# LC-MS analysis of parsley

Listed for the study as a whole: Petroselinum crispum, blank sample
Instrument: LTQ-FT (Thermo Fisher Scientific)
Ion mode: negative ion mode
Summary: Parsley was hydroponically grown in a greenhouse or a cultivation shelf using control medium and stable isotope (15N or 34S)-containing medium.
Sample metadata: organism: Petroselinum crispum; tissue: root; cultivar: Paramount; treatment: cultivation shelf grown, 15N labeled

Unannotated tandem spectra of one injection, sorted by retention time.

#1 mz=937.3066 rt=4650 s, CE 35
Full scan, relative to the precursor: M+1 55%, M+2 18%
366.2929  0.043
461.3430  0.131
581.3942  0.039
609.3672  0.061
611.4778  0.034
625.2701  1.000
653.1492  0.140
679.3466  0.633
697.3467  0.072
745.3076  0.132
773.2282  0.574
798.1498  0.143
799.3502  0.131
817.1841  0.989

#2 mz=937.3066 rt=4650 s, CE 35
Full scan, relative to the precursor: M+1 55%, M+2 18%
366.2821  0.081
461.2427  0.097
612.4799  0.060
623.4717  0.070
624.3541  0.067
625.2567  0.812
626.2778  0.673
653.1321  0.115
654.2182  0.091
679.3094  0.705
680.3508  0.517
697.2866  0.084
745.3376  0.102
746.3525  0.131
773.2396  0.402
774.2814  0.615
817.2183  0.735
818.2493  1.000

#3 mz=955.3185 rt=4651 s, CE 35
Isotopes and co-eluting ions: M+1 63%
487.2732  1.000
504.3755  0.060
569.2131  0.030
609.3777  0.044
665.1602  0.069
678.8970  0.032
803.1115  0.031
816.5545  0.080
817.4919  0.066
835.4618  0.082
861.4255  0.045
910.9935  0.045
919.2271  0.058
937.3562  0.089

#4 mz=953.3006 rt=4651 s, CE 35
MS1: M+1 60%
339.2387  0.041
503.3222  0.191
649.2377  0.036
677.5109  0.080
679.3705  0.092
718.6938  0.096
744.8726  0.052
771.3077  0.043
789.3478  0.218
801.4667  0.036
815.2506  0.666
817.2440  0.529
833.2503  1.000
907.1804  0.038
909.2911  0.048
934.2747  0.106
935.3185  0.193
939.0103  0.039

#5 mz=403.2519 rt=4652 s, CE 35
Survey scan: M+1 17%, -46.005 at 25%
203.2534  0.096
220.1415  0.035
229.1170  0.051
251.1680  0.043
255.1077  0.055
272.1844  0.063
273.1506  0.203
275.1290  0.053
313.3098  0.078
315.2596  0.117
331.3732  0.049
339.3537  0.504
356.7029  0.282
357.3303  0.613
359.3567  1.000
369.2421  0.070
375.1056  0.039
385.4470  0.223

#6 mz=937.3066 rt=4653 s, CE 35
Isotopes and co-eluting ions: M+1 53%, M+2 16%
366.1974  0.056
461.2231  0.104
581.4204  0.038
609.3204  0.076
623.4404  0.044
625.2888  0.851
639.1454  0.044
653.1473  0.125
679.2800  0.710
697.1902  0.058
745.1722  0.154
772.5682  0.051
773.2415  0.534
797.2064  0.039
798.2919  0.235
799.3150  0.157
817.2425  1.000
893.2376  0.036

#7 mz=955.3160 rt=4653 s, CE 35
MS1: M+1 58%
353.2328  0.043
367.1642  0.046
463.2324  0.031
487.2670  1.000
501.3333  0.046
600.3113  0.032
616.0084  0.032
665.2243  0.116
803.1736  0.079
815.4681  0.033
817.4023  0.102
819.2801  0.053
835.4314  0.197
886.0485  0.034
910.7260  0.033
937.3849  0.091

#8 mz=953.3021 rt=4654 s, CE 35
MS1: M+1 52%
503.3500  0.162
625.1976  0.051
664.9003  0.038
677.5880  0.055
679.1891  0.091
745.4598  0.033
771.1394  0.035
787.3308  0.059
789.3024  0.084
799.4567  0.064
815.3203  0.473
817.3184  0.422
833.1695  1.000
866.0333  0.033
884.4932  0.124
897.9831  0.033
909.4966  0.110
935.0439  0.089

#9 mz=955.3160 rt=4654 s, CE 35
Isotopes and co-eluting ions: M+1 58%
308.3071  0.118
367.0162  0.116
463.1673  0.120
487.1819  1.000
488.3190  0.718
536.5232  0.120
666.2742  0.456
793.9757  0.153
816.6259  0.136
817.5514  0.219
820.3716  0.226
836.2451  0.141
843.7151  0.126
851.6889  0.151
895.8596  0.163
896.7096  0.118
938.3970  0.367
941.4763  0.152

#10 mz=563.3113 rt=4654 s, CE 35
269.1508  0.755
270.0960  0.037
431.2455  0.165
443.1263  0.045
503.3892  1.000

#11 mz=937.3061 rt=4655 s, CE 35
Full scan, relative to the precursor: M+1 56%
366.0668  0.047
461.2749  0.064
609.2465  0.055
623.3342  0.102
625.3129  1.000
635.2479  0.056
653.2646  0.114
679.3231  0.764
697.2504  0.054
745.2715  0.167
772.7195  0.058
773.3867  0.620
798.2451  0.155
799.3591  0.268
816.6612  0.112
817.3023  0.914
893.3666  0.042

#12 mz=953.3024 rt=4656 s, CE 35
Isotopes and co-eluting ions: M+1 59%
503.3016  0.323
625.4277  0.059
632.9081  0.038
677.2330  0.059
679.1752  0.183
695.0742  0.035
713.3165  0.063
789.4644  0.053
799.4179  0.059
815.3216  0.406
817.3307  0.304
833.2779  1.000
909.4023  0.067
934.3862  0.033
935.3351  0.064

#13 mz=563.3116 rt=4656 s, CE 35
269.1414  0.688
270.1480  0.037
431.2586  0.116
503.3466  1.000

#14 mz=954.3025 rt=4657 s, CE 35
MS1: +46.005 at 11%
435.4340  0.098
490.1846  0.142
503.0814  0.180
504.2789  0.390
680.0936  0.175
772.4588  0.097
800.3064  0.141
803.2458  0.101
815.4162  0.093
816.3221  0.679
817.5268  0.099
818.2496  0.589
833.5389  0.443
834.4417  1.000
910.3277  0.125
926.8863  0.093
935.9309  0.281
936.6237  0.130

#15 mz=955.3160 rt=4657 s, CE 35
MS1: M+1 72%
351.3234  0.075
422.1077  0.053
487.3632  1.000
488.3315  0.962
503.1728  0.123
505.2415  0.070
666.0645  0.136
682.9421  0.056
745.1542  0.057
763.1496  0.121
792.3459  0.053
804.6040  0.116
835.2612  0.067
836.2997  0.105
840.7109  0.080
912.4103  0.070
937.5721  0.084
938.4443  0.098

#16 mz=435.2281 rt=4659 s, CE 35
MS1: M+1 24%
241.1361  0.046
283.0495  0.065
307.2380  0.072
359.3138  1.000
373.3318  0.040
391.3468  0.818
403.2809  0.181
407.2560  0.093
417.2427  0.053

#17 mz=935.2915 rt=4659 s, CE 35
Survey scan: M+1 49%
623.4061  0.032
677.2585  0.034
771.4595  0.034
797.3312  1.000
815.2925  0.033

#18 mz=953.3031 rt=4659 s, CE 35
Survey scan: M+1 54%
503.3188  0.370
504.3342  0.121
608.3336  0.125
650.1232  0.084
678.4584  0.140
680.2901  0.090
790.0422  0.108
797.8582  0.081
815.2604  0.451
816.2635  0.665
817.2509  0.166
818.0842  0.230
824.8606  0.085
833.3232  0.362
834.2797  1.000
910.2213  0.110
935.2447  0.106
936.4178  0.155

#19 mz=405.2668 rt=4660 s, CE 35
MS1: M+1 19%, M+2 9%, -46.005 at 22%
341.4075  0.129
359.2035  1.000
361.2163  0.113
387.3552  0.133

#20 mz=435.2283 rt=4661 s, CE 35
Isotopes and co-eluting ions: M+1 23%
209.1029  0.041
241.0188  0.071
275.2894  0.049
283.2124  0.055
307.2334  0.086
359.3024  1.000
389.2876  0.032
390.2553  0.054
391.3034  0.981
403.1690  0.374
407.3025  0.094
417.3396  0.069

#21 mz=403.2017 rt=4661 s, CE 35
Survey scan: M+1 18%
165.0683  0.105
189.0872  0.051
194.0321  0.059
195.1354  0.045
203.1294  0.240
229.2064  0.042
235.0572  0.073
248.2452  0.052
255.2865  0.067
272.1874  0.148
273.1638  0.223
315.2971  0.084
339.3414  0.110
341.4047  0.102
357.1711  0.144
359.3108  1.000
384.7148  0.048
385.3451  0.091

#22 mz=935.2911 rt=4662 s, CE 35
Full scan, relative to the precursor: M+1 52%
771.3120  0.087
787.2355  0.062
797.3604  1.000
815.1802  0.042

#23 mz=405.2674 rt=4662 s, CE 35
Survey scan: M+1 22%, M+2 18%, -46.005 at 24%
341.4048  0.198
359.1954  1.000
361.3653  0.104
387.3117  0.106

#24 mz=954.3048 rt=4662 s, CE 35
503.2072  0.151
504.1973  0.182
549.8905  0.050
625.3444  0.059
626.3444  0.129
642.5031  0.059
668.7339  0.061
733.5771  0.045
738.7336  0.046
788.3118  0.196
789.3924  0.052
815.3839  0.199
816.2750  0.444
817.3608  0.058
818.3257  0.299
833.1827  0.723
834.2009  1.000
885.0361  0.056

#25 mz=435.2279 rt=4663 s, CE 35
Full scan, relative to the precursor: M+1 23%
209.0792  0.032
241.0657  0.054
275.2761  0.058
283.1909  0.093
307.2057  0.068
341.2061  0.036
359.3952  1.000
385.3314  0.059
391.2566  0.840
403.2036  0.476
407.3254  0.155
417.3307  0.056

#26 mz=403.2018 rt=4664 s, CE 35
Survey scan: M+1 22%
165.0849  0.104
186.9997  0.046
195.1555  0.032
203.2033  0.218
229.1501  0.031
234.2543  0.031
245.1678  0.042
248.1930  0.065
255.1964  0.091
272.1483  0.163
273.2709  0.209
275.3445  0.037
315.3606  0.107
339.3294  0.099
341.3055  0.044
357.2044  0.080
359.2725  1.000
385.0827  0.067

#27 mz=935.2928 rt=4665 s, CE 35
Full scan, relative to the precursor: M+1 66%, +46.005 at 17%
677.3093  0.123
771.3397  0.088
787.2669  0.207
797.3589  1.000
815.2817  0.044

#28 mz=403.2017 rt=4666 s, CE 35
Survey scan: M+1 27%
165.1468  0.098
187.0367  0.034
189.2267  0.033
194.0723  0.069
203.1334  0.177
229.1733  0.039
235.2390  0.075
245.2879  0.031
248.1715  0.051
255.2378  0.069
272.2357  0.113
273.2450  0.204
315.3463  0.100
341.3051  0.031
357.1017  0.088
359.3101  1.000
385.3968  0.099

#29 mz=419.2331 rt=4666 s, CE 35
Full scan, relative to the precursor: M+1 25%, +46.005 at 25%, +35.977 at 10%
273.2614  0.107
375.2898  0.161
387.3354  1.000
401.2093  0.044

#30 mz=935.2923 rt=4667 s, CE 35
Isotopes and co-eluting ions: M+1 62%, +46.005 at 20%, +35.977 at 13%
415.2065  0.048
623.2242  0.059
624.2277  0.079
633.2946  0.038
677.3187  0.312
678.2520  0.307
743.2338  0.031
744.4401  0.035
771.3328  0.138
772.2458  0.264
787.2542  0.374
788.3895  0.633
797.2156  0.407
798.3177  1.000
815.1934  0.047
816.3112  0.083
892.1681  0.046
914.8511  0.033

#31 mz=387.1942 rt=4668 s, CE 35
128.9146  0.417
209.1536  0.092
235.0899  0.041
257.3057  0.080
273.2767  0.099
315.3161  0.122
325.2142  0.039
327.1809  0.034
341.2309  1.000
343.2896  0.295
359.2983  0.062
369.3806  0.155
371.4216  0.068

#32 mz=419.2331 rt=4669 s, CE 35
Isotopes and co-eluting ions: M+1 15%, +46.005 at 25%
209.1480  0.037
273.1641  0.099
375.3766  0.062
387.2634  1.000

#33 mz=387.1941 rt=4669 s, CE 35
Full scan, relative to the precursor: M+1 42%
128.9872  0.602
191.1166  0.042
209.1172  0.101
257.1705  0.071
263.1153  0.031
273.2535  0.099
305.2707  0.046
315.3342  0.103
325.2758  0.046
341.2471  1.000
343.3379  0.304
359.1469  0.063
369.3203  0.261
371.3734  0.121

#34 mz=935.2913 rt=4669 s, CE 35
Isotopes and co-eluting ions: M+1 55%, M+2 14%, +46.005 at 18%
415.0537  0.051
485.2995  0.061
624.4168  0.076
677.2644  0.278
678.3141  0.406
771.2850  0.097
772.2172  0.188
787.3492  0.239
788.3726  1.000
797.4634  0.262
798.3140  0.824
814.9595  0.034
854.3480  0.036

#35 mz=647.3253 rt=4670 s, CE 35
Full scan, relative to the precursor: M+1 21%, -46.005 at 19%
331.1894  0.052
337.2521  0.151
339.1427  0.080
357.2917  0.047
389.2294  0.055
481.9800  0.063
500.9650  0.127
509.2873  0.061
517.6537  0.394
518.5405  0.091
600.1429  0.054
601.2134  1.000
601.8159  0.060
605.2123  0.107
615.9551  0.085
624.9560  0.044
629.4706  0.096
638.1400  0.052

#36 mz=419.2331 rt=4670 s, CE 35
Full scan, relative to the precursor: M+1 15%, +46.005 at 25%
209.0845  0.050
211.1239  0.040
226.7609  0.033
248.7986  0.041
271.1526  0.039
275.2414  0.045
325.2000  0.106
339.3972  0.063
341.1270  0.037
343.4148  0.050
353.0647  0.031
357.3367  0.371
374.9112  0.114
377.3690  0.173
379.1225  0.096
387.8729  0.053
389.3028  1.000
403.3657  0.136

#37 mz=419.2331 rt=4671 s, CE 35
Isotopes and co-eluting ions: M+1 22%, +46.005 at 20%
209.1288  0.040
273.1742  0.072
375.3535  0.038
387.2581  1.000

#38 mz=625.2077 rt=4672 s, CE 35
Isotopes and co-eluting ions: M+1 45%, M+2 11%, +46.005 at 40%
487.2191  1.000

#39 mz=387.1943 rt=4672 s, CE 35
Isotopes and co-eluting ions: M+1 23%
129.0176  0.702
137.0212  0.046
191.0963  0.069
193.1528  0.048
209.1171  0.227
247.2418  0.052
257.1441  0.111
273.2143  0.192
305.2756  0.055
315.2629  0.256
325.3131  0.058
340.3035  0.038
341.1951  1.000
342.7005  0.081
343.3284  0.353
359.2783  0.150
368.8150  0.137
371.3380  0.055

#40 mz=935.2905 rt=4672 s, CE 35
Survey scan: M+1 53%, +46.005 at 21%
415.1428  0.038
607.1611  0.053
608.2404  0.041
623.2785  0.169
624.1832  0.122
666.9183  0.035
677.2886  0.323
678.3105  0.377
744.2191  0.040
771.2991  0.190
772.3323  0.163
787.2996  0.599
788.2818  1.000
797.3272  0.164
798.3893  0.348
815.2953  0.037
816.3105  0.073

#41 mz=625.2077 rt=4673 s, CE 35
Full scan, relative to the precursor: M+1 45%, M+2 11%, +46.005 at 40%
309.1212  0.062
487.2614  1.000
488.2763  0.921

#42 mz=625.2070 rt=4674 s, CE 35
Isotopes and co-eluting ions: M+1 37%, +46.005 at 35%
487.2841  1.000

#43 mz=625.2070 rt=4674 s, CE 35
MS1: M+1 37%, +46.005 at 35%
487.2433  1.000
488.2675  0.604

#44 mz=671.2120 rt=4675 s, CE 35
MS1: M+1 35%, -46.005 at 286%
313.1343  0.212
337.2742  0.228
357.1468  0.171
386.9739  0.253
474.4381  0.176
477.3800  0.361
482.2792  0.235
543.2983  0.244
581.2115  0.217
597.2977  0.284
603.5062  0.299
616.0173  0.440
624.3932  0.259
625.1430  0.193
627.0334  0.235
627.6341  0.368
648.6694  0.172
652.6259  1.000

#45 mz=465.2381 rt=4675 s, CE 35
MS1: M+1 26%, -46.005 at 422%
205.0755  0.058
249.1298  0.073
291.1528  0.059
299.0471  0.063
315.3351  0.169
365.3948  0.123
375.0545  0.104
377.1555  0.057
380.9179  0.094
405.2201  0.118
418.8340  0.083
419.4753  1.000
421.1933  0.202
424.9122  0.106
429.1643  0.143
447.4262  0.901
449.3642  0.200
450.2737  0.098

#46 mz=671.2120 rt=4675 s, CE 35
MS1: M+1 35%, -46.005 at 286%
313.9366  0.393
428.9962  0.711
454.1056  0.297
533.2284  0.410
559.7745  0.320
576.5635  0.368
584.2792  0.433
590.2446  0.473
600.3895  0.600
604.1298  0.722
626.2321  0.339
635.9599  0.577
638.3278  0.458
639.1425  0.399
641.8134  0.316
653.3389  1.000
654.0726  0.752
655.3030  0.473

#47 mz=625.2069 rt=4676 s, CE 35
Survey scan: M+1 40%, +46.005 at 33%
487.2298  1.000

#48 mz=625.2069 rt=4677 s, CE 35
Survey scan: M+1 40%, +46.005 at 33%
487.2784  1.000
488.2448  0.292

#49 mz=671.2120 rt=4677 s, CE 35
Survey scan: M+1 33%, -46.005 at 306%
269.0061  0.189
393.4048  0.271
417.3026  0.197
463.3652  0.441
473.1793  0.199
486.9628  0.161
543.9922  0.182
565.1584  0.290
575.2491  0.166
587.6400  0.293
596.7717  0.192
602.3501  0.337
606.9282  0.549
611.1466  0.492
625.1365  0.178
633.2318  1.000
655.3177  0.324
656.5206  0.218

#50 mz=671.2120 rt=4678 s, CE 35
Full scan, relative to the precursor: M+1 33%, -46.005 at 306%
311.1344  0.488
362.2275  0.295
445.5291  0.219
522.2018  0.200
550.2228  0.163
568.3906  0.155
572.6678  0.186
576.5012  0.268
605.0238  0.089
618.7316  0.408
626.0445  0.603
626.7319  0.334
628.2192  0.439
633.7632  1.000
639.7590  0.547
653.6044  0.209
654.5557  0.253
657.2908  0.236

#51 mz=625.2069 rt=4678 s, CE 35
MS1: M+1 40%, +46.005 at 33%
487.2375  0.250
488.2676  1.000
489.2380  0.329

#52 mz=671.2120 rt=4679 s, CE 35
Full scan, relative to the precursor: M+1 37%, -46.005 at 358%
202.0213  0.164
213.1356  0.066
267.0348  0.065
371.4318  0.262
487.5830  0.528
522.9459  0.234
527.8085  0.226
551.4251  0.122
567.3942  0.076
575.2897  0.245
598.2838  0.352
608.6076  0.406
625.0579  0.562
627.1907  0.440
639.0848  0.296
649.5122  0.857
653.3801  1.000
656.2934  0.073

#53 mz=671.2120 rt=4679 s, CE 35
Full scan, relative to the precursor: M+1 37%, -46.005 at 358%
228.0587  0.484
335.1782  0.250
373.7441  0.257
405.2042  0.227
457.2515  0.334
467.8125  0.847
519.2578  0.314
520.2693  0.420
534.4112  0.413
541.1183  0.511
608.3845  0.319
609.2645  0.227
612.6729  0.232
618.6201  0.571
628.5722  1.000
636.4604  0.188
653.7395  0.796
654.6600  0.412

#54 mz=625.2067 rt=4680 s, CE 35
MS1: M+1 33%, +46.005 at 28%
487.2693  0.300
488.2336  1.000
489.3300  0.151

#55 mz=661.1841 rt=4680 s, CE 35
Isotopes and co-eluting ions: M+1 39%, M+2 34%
487.2194  0.500
624.7153  0.104
625.3289  1.000

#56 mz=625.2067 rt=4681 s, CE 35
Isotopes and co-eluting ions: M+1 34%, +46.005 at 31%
487.2626  0.297
488.2440  1.000
489.3647  0.096

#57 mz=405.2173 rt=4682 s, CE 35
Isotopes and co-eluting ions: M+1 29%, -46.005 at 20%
359.2444  1.000

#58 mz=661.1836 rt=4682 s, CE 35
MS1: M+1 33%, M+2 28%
487.3276  0.535
625.3039  1.000

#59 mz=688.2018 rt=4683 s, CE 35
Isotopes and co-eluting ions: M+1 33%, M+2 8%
257.0353  0.171
280.2315  0.193
361.4406  0.161
513.6608  0.813
545.7875  0.183
550.5745  0.298
562.9725  0.173
579.2790  0.166
589.6290  0.269
625.1039  1.000
629.4248  0.444
641.5956  0.242
642.6267  0.200
644.5397  0.240
652.6717  0.153
662.1293  0.204
665.9476  0.160
669.8071  0.390

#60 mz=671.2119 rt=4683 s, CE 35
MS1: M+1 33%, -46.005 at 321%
335.2316  0.868
379.2094  0.111
437.2360  0.312
509.3462  0.742
572.4539  0.335
576.4577  0.463
579.2994  0.657
585.6929  0.177
595.3852  0.121
613.3879  0.270
628.3148  0.939
629.6323  1.000
634.2779  0.634
643.4078  0.164
653.3558  0.793
655.1934  0.272

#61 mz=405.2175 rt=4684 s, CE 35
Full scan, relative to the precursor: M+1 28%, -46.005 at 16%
359.2332  1.000

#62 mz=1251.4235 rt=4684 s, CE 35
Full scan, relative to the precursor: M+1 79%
373.4617  0.193
476.1548  0.150
622.5083  0.121
627.4017  0.096
741.3516  0.095
799.5928  0.142
818.3499  0.148
919.2844  0.733
920.2612  0.831
921.2347  0.112
938.5529  0.413
939.4238  0.124
1069.7405  0.122
1086.6034  0.202
1099.6573  0.170
1112.4576  1.000
1113.3757  0.430
1232.7021  0.178

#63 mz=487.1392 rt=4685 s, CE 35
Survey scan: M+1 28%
293.1477  0.032
353.2009  0.328
367.1196  1.000
472.1723  0.110

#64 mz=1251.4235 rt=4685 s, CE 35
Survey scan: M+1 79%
636.3589  0.062
662.2896  0.086
663.1169  0.133
800.4887  0.079
818.2462  0.094
882.7095  0.060
920.0057  0.206
921.3698  0.445
922.5414  0.163
936.6342  0.144
938.5189  0.073
939.2904  0.062
940.3975  0.162
1087.7502  0.092
1088.4287  0.089
1111.7485  0.061
1113.4229  1.000
1160.4819  0.096

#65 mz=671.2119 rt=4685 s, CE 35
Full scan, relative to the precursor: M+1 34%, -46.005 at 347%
311.1006  0.245
312.2405  0.729
321.2918  0.120
342.9409  0.108
423.3801  0.173
433.9346  0.227
509.4724  1.000
519.8547  0.115
577.0326  0.115
593.2038  0.126
595.1770  0.247
603.2392  0.429
612.8915  0.372
627.2798  0.132
636.5005  0.122
637.2390  0.272
639.2642  0.396
655.2667  0.190

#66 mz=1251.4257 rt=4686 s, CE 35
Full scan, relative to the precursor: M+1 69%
635.3182  0.151
755.4823  0.113
818.5813  0.081
877.4956  0.092
919.4458  0.388
920.4727  0.342
937.3390  0.125
938.2969  0.119
953.3801  0.097
962.7759  0.080
971.4395  0.113
1016.4771  0.091
1042.4474  0.095
1086.4275  0.093
1094.3330  0.231
1112.3743  1.000
1113.4360  0.083
1192.3359  0.109

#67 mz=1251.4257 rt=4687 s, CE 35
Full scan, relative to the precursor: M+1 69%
570.6401  0.603
679.0754  0.495
681.1952  0.144
712.3048  0.186
756.2476  0.222
757.3342  0.250
782.3192  0.251
893.4583  0.688
895.3124  0.364
920.3518  1.000
921.2163  0.357
922.0291  0.347
938.4479  0.271
964.3379  0.280
966.5215  0.144
1112.9622  0.781
1113.5676  0.282
1114.4780  0.291

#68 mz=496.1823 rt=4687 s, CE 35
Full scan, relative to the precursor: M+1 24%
175.0510  1.000
289.2796  0.047
311.2633  0.083
317.2094  0.034
329.3408  0.379
343.2080  0.039
359.2076  0.049
373.1808  0.449
387.2356  0.058
432.0077  0.043
432.8943  0.251
450.0245  0.052
456.2520  0.044
458.3564  0.110
459.5138  0.039
460.3588  0.040
477.2331  0.038
478.4404  0.036

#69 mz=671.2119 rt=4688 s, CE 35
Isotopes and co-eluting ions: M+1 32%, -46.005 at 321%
256.3063  0.137
294.3545  0.537
366.0591  0.167
370.2268  0.208
394.4604  0.209
413.3221  0.155
447.4603  1.000
456.2459  0.169
472.9651  0.128
499.2974  0.327
509.5469  0.644
516.5107  0.195
526.6647  0.139
601.1890  0.202
611.5274  0.143
629.6469  0.182
654.7944  0.334
655.4197  0.182

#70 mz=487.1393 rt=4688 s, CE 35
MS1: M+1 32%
353.1974  0.339
367.1657  1.000
472.2193  0.109

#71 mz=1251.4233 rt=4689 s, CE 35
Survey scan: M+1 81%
398.2662  0.117
471.1503  0.114
505.2088  0.164
592.4022  0.145
756.5655  0.115
769.4023  0.134
919.4454  0.267
920.3049  0.612
937.3633  0.103
938.6157  0.230
939.3837  0.135
974.4489  0.255
1068.7051  0.159
1086.4928  0.339
1111.7201  0.134
1112.5637  1.000
1130.3318  0.108
1173.2573  0.145

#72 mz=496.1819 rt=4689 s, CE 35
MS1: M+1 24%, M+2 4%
163.0787  0.043
175.0639  1.000
235.1758  0.049
289.9347  0.053
299.3350  0.066
317.0631  0.073
329.2867  0.480
341.0960  0.077
372.9014  0.802
373.8415  0.036
375.0338  0.044
378.3781  0.051
415.2816  0.098
433.3878  0.056
456.9748  0.051
458.3064  0.139
460.5314  0.071
479.2357  0.048

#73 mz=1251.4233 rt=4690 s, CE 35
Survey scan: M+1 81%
529.5536  0.075
815.1924  0.082
857.4913  0.211
920.3367  0.661
921.3379  0.090
922.1495  0.211
922.8479  0.183
960.6533  0.188
1070.5801  0.145
1073.7855  0.319
1087.5394  0.122
1113.1659  1.000
1114.1370  0.207
1114.8167  0.294
1130.3167  0.131
1184.2522  0.085
1207.8474  0.141
1233.4302  0.181

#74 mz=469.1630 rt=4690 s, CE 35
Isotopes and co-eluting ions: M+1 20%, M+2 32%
174.9903  1.000
289.2573  0.046
317.1555  0.031
329.2700  0.332
341.2130  0.047
371.3510  0.035
372.9997  0.402
424.3886  0.048
432.4083  0.049
433.0452  0.162
